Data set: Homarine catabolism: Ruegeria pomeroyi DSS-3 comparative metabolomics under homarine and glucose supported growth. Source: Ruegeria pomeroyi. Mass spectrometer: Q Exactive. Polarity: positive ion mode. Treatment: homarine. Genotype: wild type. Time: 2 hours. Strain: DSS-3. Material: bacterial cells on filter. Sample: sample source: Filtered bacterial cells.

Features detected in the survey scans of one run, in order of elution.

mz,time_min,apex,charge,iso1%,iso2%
282.1548,1.72,1.1e5,-,-,-
144.1384,1.72,8.2e4,-,-,-
123.1171,1.72,7.7e4,-,-,-
169.1224,1.72,6.9e4,-,-,-
221.1699,1.72,4.6e4,-,-,-
247.1177,1.72,4.5e4,-,-,-
317.1232,1.72,3.8e4,-,-,-
183.1017,1.73,8.0e4,-,-,-
402.2696,1.73,7.5e4,-,-,-
149.1173,1.73,5.8e4,-,-,-
73.0655,1.73,5.4e4,-,-,-
326.1810,1.73,5.0e4,-,-,-
155.1068,1.73,4.8e4,-,-,-
231.1704,1.73,4.0e4,-,-,-
269.1000,1.73,3.8e4,-,-,-
304.1390,1.73,3.7e4,-,-,-
150.0915,1.73,3.7e4,-,-,-
165.0912,1.73,3.4e4,-,-,-
192.1748,1.73,3.0e4,-,-,-
476.3069,1.75,1.8e5,-,-,-
383.1036,1.75,9.7e4,-,-,-
180.1020,1.75,7.4e4,-,-,-
186.1489,1.75,6.4e4,-,-,-
358.2434,1.75,6.3e4,-,-,-
184.0606,1.75,4.7e4,-,-,-
194.1542,1.75,4.7e4,-,-,-
164.1071,1.75,4.2e4,-,-,-
260.1858,1.75,3.7e4,-,-,-
424.1815,1.75,3.5e4,-,-,-
200.1282,1.75,3.4e4,-,-,-
245.1021,1.75,3.4e4,-,-,-
328.2331,1.75,3.1e4,-,-,-
384.1863,1.75,2.9e4,-,-,-
197.1173,1.75,2.5e4,-,-,-
249.1850,1.75,2.5e4,-,-,-
328.1968,1.76,8.9e4,-,-,-
136.0758,1.76,4.9e4,-,-,-
264.1443,1.76,4.3e4,-,-,-
405.0857,1.76,4.0e4,-,-,-
356.1555,1.76,3.7e4,-,-,-
298.1861,1.76,3.7e4,-,-,-
218.1388,1.76,3.6e4,-,-,-
179.0638,1.76,3.5e4,-,-,-
285.0948,1.76,2.7e4,-,-,-
302.1963,1.78,1.2e5,-,-,-
268.1755,1.78,1.1e5,-,-,-
216.1959,1.78,8.5e4,-,-,-
212.1646,1.78,6.2e4,-,-,-
394.1710,1.78,4.9e4,-,-,-
310.1497,1.78,4.2e4,-,-,-
137.0962,1.78,2.6e4,-,-,-
210.1701,1.80,8.5e4,-,-,-
117.0914,1.80,4.4e4,-,-,-
477.3107,1.80,3.4e4,-,-,-
166.1228,1.80,2.3e4,-,-,-
193.1436,1.81,1.9e5,1,12,-
108.0812,1.81,9.1e4,-,-,-
172.1333,1.81,3.9e4,-,-,-
173.0745,1.81,3.4e4,-,-,-
130.0613,1.81,3.1e4,-,-,-
196.1181,1.81,2.4e4,-,-,-
142.1227,1.83,6.8e4,-,-,-
314.2173,1.83,3.3e4,-,-,-
252.1443,1.83,3.2e4,-,-,-
400.2442,1.83,2.7e4,-,-,-
190.0322,1.84,1.1e5,-,-,-
203.0621,1.84,8.2e4,-,-,-
135.1017,1.84,5.5e4,-,-,-
165.1123,1.84,5.1e4,-,-,-
158.0965,1.84,4.8e4,-,-,-
117.0549,1.84,4.7e4,-,-,-
140.1071,1.84,4.5e4,-,-,-
383.3996,1.84,3.1e4,-,-,-
134.0903,1.86,5.3e4,-,-,-
327.2015,1.86,4.2e4,-,-,-
142.0976,1.86,3.0e4,-,-,-
124.1123,1.86,3.0e4,-,-,-
160.1333,1.86,2.7e4,-,-,-
199.1694,1.86,2.5e4,-,-,-
139.1118,1.86,1.9e4,-,-,-
146.1176,1.88,1.5e5,-,-,-
207.0588,1.88,6.4e4,-,-,-
158.1177,1.88,5.2e4,-,-,-
144.0808,1.88,4.5e4,-,-,-
430.2282,1.88,2.5e4,-,-,-
386.2021,1.88,2.2e4,-,-,-
162.1108,1.88,2.0e4,-,-,-
128.1072,1.89,4.3e4,-,-,-
162.0915,1.89,2.7e4,-,-,-
283.1753,1.91,1.0e5,-,-,-
380.1552,1.91,9.2e4,-,-,-
356.1916,1.91,6.1e4,-,-,-
302.1850,1.91,3.0e4,-,-,-
298.1566,1.91,2.5e4,-,-,-
191.0309,1.91,2.1e4,-,-,-
311.2329,1.91,2.0e4,-,-,-
262.1439,1.91,1.9e4,-,-,-
289.1281,1.92,7.0e4,-,-,-
233.1020,1.92,6.6e4,-,-,-
329.1208,1.92,5.2e4,-,-,-
211.1442,1.92,2.1e4,-,-,-
148.0758,1.92,1.8e4,-,-,-
273.0944,1.94,6.6e4,-,-,-
243.2068,1.94,3.0e4,-,-,-
179.1277,1.94,2.9e4,-,-,-
345.1159,1.94,2.9e4,-,-,-
126.0915,1.94,2.7e4,-,-,-
346.1745,1.94,2.2e4,-,-,-
143.1067,1.96,1.1e5,-,-,-
324.1658,1.96,6.7e4,-,-,-
168.1020,1.96,4.5e4,-,-,-
209.1386,1.96,2.4e4,-,-,-
89.1079,1.96,2.0e4,-,-,-
105.0703,1.96,1.9e4,-,-,-
197.1223,1.97,6.7e4,-,-,-
193.1275,1.97,3.3e4,-,-,-
166.0976,1.97,2.8e4,-,-,-
392.2876,1.97,2.3e4,-,-,-
149.0962,1.97,2.3e4,-,-,-
148.1059,1.97,2.0e4,-,-,-
144.9274,1.97,1.9e4,-,-,-
218.2116,1.97,1.8e4,-,-,-
343.1530,1.97,1.6e4,-,-,-
192.1595,1.99,9.0e4,-,-,-
326.2173,1.99,8.7e4,-,-,-
198.1490,1.99,6.1e4,-,-,-
236.1129,1.99,5.1e4,-,-,-
268.1393,1.99,3.1e4,-,-,-
129.1024,1.99,2.3e4,-,-,-
338.1446,1.99,2.1e4,-,-,-
396.1866,1.99,1.9e4,-,-,-
475.2971,1.99,1.9e4,-,-,-
248.1857,1.99,1.8e4,-,-,-
125.0599,1.99,1.7e4,-,-,-
168.1384,1.99,1.7e4,-,-,-
128.0821,1.99,1.6e4,-,-,-
256.1755,2.00,1.2e5,-,-,-
248.2221,2.00,7.8e4,-,-,-
225.1098,2.00,4.1e4,-,-,-
273.1892,2.00,4.0e4,-,-,-
344.1918,2.00,2.8e4,-,-,-
400.8874,2.00,2.1e4,-,-,-
340.2680,2.00,1.8e4,-,-,-
76.0764,2.00,1.8e4,-,-,-
189.1387,2.00,1.8e4,-,-,-
151.0915,2.02,2.0e5,1,11,-
296.1703,2.02,1.9e5,1,14,-
185.1174,2.02,4.8e4,-,-,-
150.0853,2.02,2.7e4,-,-,-
85.0654,2.02,2.1e4,-,-,-
246.2428,2.02,1.8e4,-,-,-
220.1543,2.02,1.8e4,-,-,-
292.1756,2.02,1.7e4,-,-,-
210.1063,2.02,1.7e4,-,-,-
88.0763,2.04,2.0e5,-,-,-
130.0653,2.04,4.7e4,-,-,-
199.0403,2.04,3.4e4,-,-,-
187.0867,2.04,2.7e4,-,-,-
95.0497,2.04,2.7e4,-,-,-
195.0814,2.04,2.6e4,-,-,-
371.3269,2.04,2.2e4,-,-,-
342.1759,2.04,2.1e4,-,-,-
294.1546,2.04,2.0e4,-,-,-
140.0107,2.04,1.9e4,-,-,-
116.1073,2.05,6.2e4,-,-,-
229.1912,2.05,4.0e4,-,-,-
174.1490,2.05,3.6e4,-,-,-
216.1595,2.05,2.9e4,-,-,-
263.1124,2.05,2.3e4,-,-,-
525.2740,2.05,1.6e4,-,-,-
105.0451,2.07,5.2e4,-,-,-
382.1706,2.07,4.6e4,-,-,-
111.0444,2.07,3.6e4,-,-,-
226.1285,2.07,3.6e4,-,-,-
112.1124,2.07,2.5e4,-,-,-
84.0814,2.07,2.2e4,-,-,-
182.1904,2.07,2.1e4,-,-,-
135.1017,2.08,5.9e4,-,-,-
157.0835,2.08,4.1e4,-,-,-
238.1649,2.08,3.6e4,-,-,-
538.1638,2.08,1.9e4,-,-,-
387.1260,2.08,1.8e4,-,-,-
295.1653,2.08,1.7e4,-,-,-
370.1708,2.10,2.2e5,1,13,-
312.2016,2.10,1.9e5,1,17,-
240.0866,2.10,7.4e4,-,-,-
152.1282,2.10,6.5e4,-,-,-
164.0839,2.10,3.7e4,-,-,-
117.1025,2.10,3.0e4,-,-,-
117.0913,2.10,2.7e4,-,-,-
232.1544,2.10,2.7e4,-,-,-
427.1745,2.10,2.6e4,-,-,-
101.0350,2.10,2.3e4,-,-,-
396.3948,2.10,2.2e4,-,-,-
85.0402,2.10,1.7e4,-,-,-
375.1264,2.10,1.7e4,-,-,-
247.1655,2.10,1.6e4,-,-,-
240.1805,2.12,7.1e4,-,-,-
174.1125,2.12,6.9e4,-,-,-
156.1020,2.12,6.0e4,-,-,-
